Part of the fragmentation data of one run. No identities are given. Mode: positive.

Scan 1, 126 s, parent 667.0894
[
163.078;4.4
248.995;3.8
252.059;3.9
353.955;8.8
395.979;4.3
455.983;8.2
477.981;8.6
538.005;4.4
539.998;11.8
602.005;14.5
621.876;9.9
622.023;100.0
622.973;6.5
623.030;9.4
624.034;4.1
656.991;5.8
659.974;3.9
]

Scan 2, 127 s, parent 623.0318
[
125.991;4.4
269.935;4.4
274.930;3.4
287.947;5.8
289.941;7.6
290.924;4.5
311.946;4.1
329.957;3.8
331.954;13.0
333.949;4.7
351.958;7.7
352.941;4.5
353.955;5.5
373.963;4.0
393.970;21.3
395.965;4.2
413.976;12.9
415.971;14.9
455.987;17.9
457.983;6.3
475.993;24.5
477.989;39.2
478.992;4.2
540.005;100.0
541.009;10.9
558.016;31.3
559.019;3.6
623.031;90.4
]

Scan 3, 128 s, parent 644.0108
[
136.072;5.3
183.956;5.5
204.974;5.5
247.940;5.7
264.114;6.5
308.934;5.1
309.946;6.1
357.932;7.3
363.874;5.7
453.981;7.9
455.009;5.9
455.995;6.3
518.004;10.4
519.016;5.3
540.008;8.4
542.006;5.5
562.015;9.5
582.011;14.4
599.944;6.5
602.021;100.0
603.031;13.3
604.022;5.4
619.910;5.6
622.038;5.6
637.989;5.4
639.972;6.7
640.992;6.0
644.008;53.7
]

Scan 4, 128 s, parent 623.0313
[
269.937;4.5
287.947;4.4
289.942;7.3
291.936;4.0
311.946;4.0
331.953;13.4
333.946;4.4
351.959;8.6
353.953;5.4
373.962;3.9
393.970;22.0
413.976;13.5
415.970;12.4
455.986;20.8
457.985;5.7
475.993;23.4
477.989;39.2
478.988;5.5
540.007;100.0
541.009;11.7
558.016;32.9
559.022;4.1
623.032;92.6
]

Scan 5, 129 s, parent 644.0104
[
202.975;5.8
227.007;7.9
242.915;7.8
248.979;6.5
274.927;6.1
312.937;5.5
334.906;7.0
393.963;13.4
416.987;5.5
442.182;6.5
455.969;7.1
515.927;7.0
518.002;25.2
519.996;8.3
562.021;11.5
582.032;29.5
602.022;100.0
603.037;28.1
617.953;6.1
623.982;6.1
637.980;7.3
639.977;17.2
644.007;61.5
]

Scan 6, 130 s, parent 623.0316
[
287.945;4.2
289.943;8.3
290.928;3.9
291.939;3.9
331.953;11.6
333.948;3.6
351.960;8.2
353.953;4.2
373.965;3.7
393.970;20.3
413.976;13.5
415.972;13.8
455.986;17.9
457.984;6.8
475.993;21.4
477.988;36.1
478.982;3.9
540.006;100.0
541.010;11.8
558.017;32.4
559.019;3.8
623.032;94.2
]

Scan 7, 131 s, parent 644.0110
[
156.995;5.6
167.959;5.6
176.097;5.7
203.983;5.0
246.915;5.2
270.980;6.5
271.926;5.5
371.965;5.6
393.970;5.3
411.827;6.1
413.982;5.2
435.983;5.9
456.004;5.4
459.975;5.1
477.997;9.3
518.009;7.8
538.009;9.8
562.004;9.5
582.023;15.1
600.944;9.0
601.937;5.1
602.021;100.0
603.021;19.6
622.000;6.2
639.974;14.6
640.812;6.2
641.256;5.6
644.011;61.8
]

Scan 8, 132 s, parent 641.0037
[
254.923;3.1
413.900;3.1
477.992;3.8
483.849;3.5
518.016;4.6
540.013;8.2
558.022;3.0
562.003;5.8
582.020;9.5
601.923;3.7
601.956;5.0
602.019;100.0
603.022;12.3
604.032;5.7
619.951;3.8
622.027;6.2
641.012;7.9
]

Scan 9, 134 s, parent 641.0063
[
168.002;10.6
314.885;6.5
364.831;5.0
435.980;5.2
455.980;4.1
475.948;6.1
518.001;8.4
538.012;5.0
539.036;4.3
539.392;5.0
540.004;10.7
560.016;5.7
582.027;7.6
602.028;100.0
603.017;6.0
604.038;8.2
622.020;5.3
624.015;4.5
]

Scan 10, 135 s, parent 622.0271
[
125.992;0.7
269.935;0.7
287.947;0.7
289.942;1.1
290.927;0.6
291.938;0.7
311.945;0.5
329.959;0.7
331.954;1.9
333.948;0.5
351.962;1.4
352.946;0.6
353.954;0.8
373.965;0.7
393.970;3.8
395.967;0.7
413.976;2.5
415.971;2.4
455.988;3.2
457.982;1.2
475.993;3.6
477.988;6.5
478.990;0.7
540.005;15.6
541.007;1.7
558.017;5.0
559.016;0.6
622.029;100.0
]

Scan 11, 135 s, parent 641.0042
[
125.991;4.1
229.985;3.7
269.100;3.4
350.015;4.1
391.901;3.5
393.973;3.7
423.912;5.1
518.007;8.1
540.009;13.0
557.702;3.6
562.023;3.7
582.021;6.9
602.022;100.0
602.961;3.7
603.025;9.7
604.019;4.4
622.035;3.4
641.013;11.0
]

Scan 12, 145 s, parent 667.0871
[
393.962;5.6
444.790;4.5
487.075;4.6
494.004;5.7
519.996;6.2
539.982;7.6
542.000;5.2
602.034;11.1
622.031;100.0
623.025;19.5
]

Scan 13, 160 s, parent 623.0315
[
125.992;4.0
247.932;3.3
269.934;3.7
287.947;5.0
289.942;8.0
290.928;4.5
291.937;4.8
329.960;3.6
331.953;12.5
333.949;3.6
351.958;8.4
353.956;4.5
393.969;22.5
395.965;4.5
411.980;3.6
413.976;12.7
415.971;16.7
455.985;21.1
457.984;7.3
475.992;22.8
477.988;37.9
478.990;4.8
540.005;100.0
541.008;11.9
558.017;33.7
559.023;4.3
623.032;83.5
]

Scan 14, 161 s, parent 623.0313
[
125.991;3.3
269.935;3.5
287.947;4.2
289.942;7.8
290.927;4.4
291.939;4.6
329.956;3.5
331.954;10.4
333.948;4.1
351.960;8.2
352.943;3.8
353.955;5.4
371.966;3.5
373.961;3.9
393.969;22.5
395.966;3.8
413.975;15.2
415.973;14.8
455.986;20.9
457.983;6.2
475.993;24.0
477.989;38.3
478.988;4.9
540.005;100.0
541.010;12.1
558.016;32.4
559.022;4.2
623.032;84.5
]

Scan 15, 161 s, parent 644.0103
[
204.976;4.5
245.992;4.5
371.011;3.8
455.918;4.0
477.983;5.2
501.989;5.6
518.003;5.4
522.002;5.3
523.843;3.8
540.002;6.1
562.018;8.0
581.998;6.7
597.971;3.6
602.024;100.0
603.023;11.1
619.961;7.1
637.978;6.2
639.962;13.0
644.009;44.3
]

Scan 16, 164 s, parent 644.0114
[
125.991;6.1
211.998;6.7
227.958;7.0
230.993;5.3
248.985;5.2
254.925;5.5
285.949;6.0
306.953;5.5
337.795;5.3
345.079;5.4
373.962;9.9
391.972;8.6
455.986;20.1
457.980;5.4
502.201;5.5
518.005;6.7
521.999;6.1
540.006;5.3
541.999;5.6
562.011;17.4
582.013;20.2
599.946;6.8
601.894;5.6
602.024;100.0
603.026;12.4
604.012;5.7
639.976;5.6
644.021;38.6
]

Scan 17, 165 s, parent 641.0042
[
191.961;5.8
435.083;5.3
518.001;7.5
539.992;7.0
540.036;7.2
542.003;4.4
562.027;5.9
581.960;4.3
582.044;13.3
601.930;5.3
602.035;100.0
602.983;8.6
603.032;9.4
622.055;4.2
]

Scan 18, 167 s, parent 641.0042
[
229.922;3.8
288.001;3.4
366.452;3.7
388.204;3.1
416.964;3.6
464.519;3.7
506.887;3.0
518.001;3.0
537.931;3.2
540.006;8.3
562.016;4.3
582.008;4.1
601.953;4.8
602.023;100.0
603.023;15.4
604.030;5.1
630.876;4.8
639.366;4.1
641.006;15.5
]

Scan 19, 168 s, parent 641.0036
[
147.008;3.8
154.088;3.4
168.000;3.1
311.957;5.4
323.755;3.1
330.971;4.6
346.922;3.4
365.127;3.3
467.201;4.4
477.887;4.3
498.790;3.3
518.002;8.7
540.011;9.6
541.012;5.3
542.027;4.1
561.877;4.1
579.121;3.5
582.011;7.1
583.005;4.0
602.019;100.0
602.920;4.5
603.014;17.9
604.029;6.2
615.967;3.8
622.015;3.3
641.012;13.0
]

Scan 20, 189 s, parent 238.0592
[
98.976;15.7
117.053;8.0
153.009;6.6
158.999;3.6
159.064;100.0
160.070;6.9
181.045;6.1
191.024;4.6
215.019;3.2
]

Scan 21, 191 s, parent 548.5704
[
98.977;5.6
136.075;7.0
152.108;8.1
156.099;6.6
159.017;6.8
159.065;100.0
160.071;12.6
195.113;13.9
206.931;5.0
219.007;4.9
223.047;6.4
241.077;5.1
256.164;7.0
261.159;5.7
268.044;4.6
289.697;7.6
300.176;5.6
301.105;7.2
306.189;6.1
317.057;18.6
318.060;4.8
360.071;6.4
370.888;6.3
521.320;5.2
537.295;6.5
543.698;5.8
545.319;5.4
546.651;6.5
]

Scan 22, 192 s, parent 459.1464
[
156.103;3.2
159.068;15.1
181.053;26.9
241.072;100.0
242.077;12.4
243.077;3.4
]

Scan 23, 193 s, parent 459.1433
[
101.065;4.6
159.063;16.0
181.045;52.1
182.050;7.0
221.125;7.1
239.078;4.8
241.067;100.0
242.069;7.3
255.165;3.0
266.803;3.5
268.999;3.4
447.992;4.0
]

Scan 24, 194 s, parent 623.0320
[
269.935;6.3
274.931;3.8
287.947;3.8
289.944;6.8
290.927;4.9
291.941;4.7
311.949;4.3
331.952;13.4
333.951;3.8
351.958;8.1
353.955;3.7
373.964;3.7
391.974;4.5
393.969;23.4
395.966;5.1
411.979;4.1
413.975;15.8
415.972;14.5
455.988;21.4
457.982;8.7
475.992;25.8
477.989;40.1
478.991;5.6
540.006;100.0
541.008;13.8
558.016;35.3
559.022;4.9
623.032;85.7
]

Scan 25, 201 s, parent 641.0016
[
136.071;15.4
156.101;27.0
159.064;11.1
164.101;7.8
167.998;6.7
169.099;8.1
181.094;6.5
221.086;9.7
248.152;7.2
348.199;7.1
373.149;10.4
424.017;9.8
431.782;7.2
462.301;7.1
463.796;6.7
479.014;7.1
480.975;8.2
518.007;22.6
540.016;6.8
582.025;7.5
602.023;100.0
603.029;21.4
604.019;7.5
612.731;7.9
625.640;8.5
632.389;7.0
635.422;9.5
640.998;11.0
]

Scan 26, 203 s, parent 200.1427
[
143.078;4.1
157.090;16.0
158.057;3.6
158.095;4.8
170.095;100.0
171.104;44.6
172.108;7.1
173.109;3.3
175.058;5.2
200.143;92.7
]

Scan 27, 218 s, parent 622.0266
[
247.930;0.5
269.937;0.8
287.945;0.9
289.942;1.0
290.925;0.7
291.939;0.7
309.949;0.5
329.957;0.8
331.952;1.8
333.948;0.7
351.958;1.5
353.953;0.8
373.962;0.8
391.975;0.5
393.969;3.9
395.967;0.7
413.976;2.8
415.970;2.3
455.986;3.7
457.980;1.1
475.994;3.7
477.988;6.8
478.986;0.7
540.005;16.3
541.008;1.7
558.016;4.9
559.018;0.6
622.028;100.0
]

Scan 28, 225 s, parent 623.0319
[
269.937;4.2
287.946;4.7
289.942;7.4
290.926;5.2
291.937;3.9
309.949;3.8
311.946;3.5
331.953;12.1
333.949;4.1
349.962;3.5
351.958;10.7
352.947;3.3
353.953;4.9
373.965;3.8
393.970;25.0
395.967;5.3
413.977;16.7
415.973;15.0
455.985;19.2
457.983;6.6
475.992;24.5
477.988;39.0
478.991;4.7
540.006;100.0
541.008;11.1
558.016;33.5
559.018;4.3
623.033;80.9
]

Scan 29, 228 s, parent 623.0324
[
125.991;3.6
247.932;3.6
287.945;5.5
289.943;8.7
290.928;4.7
291.937;4.1
331.954;12.6
333.949;3.9
351.958;7.7
353.954;5.7
373.966;5.2
391.975;4.3
393.971;26.0
395.967;4.1
413.976;16.5
415.971;15.3
455.986;22.7
457.984;7.5
475.995;23.5
477.991;38.0
478.991;5.1
540.007;100.0
541.010;11.1
558.018;33.7
559.016;4.6
623.032;96.1
]

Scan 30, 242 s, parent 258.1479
[
95.053;4.2
98.099;3.8
140.891;3.7
151.954;4.6
160.079;4.1
181.007;3.5
184.058;3.0
184.080;3.1
215.043;3.5
215.095;86.1
216.101;40.7
217.102;3.3
254.954;2.8
258.147;100.0
]

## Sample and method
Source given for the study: Coral
Instrument: Q Exactive
Data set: Coral Organelles
Keywords: Coral, non-targted metabolomics
Repository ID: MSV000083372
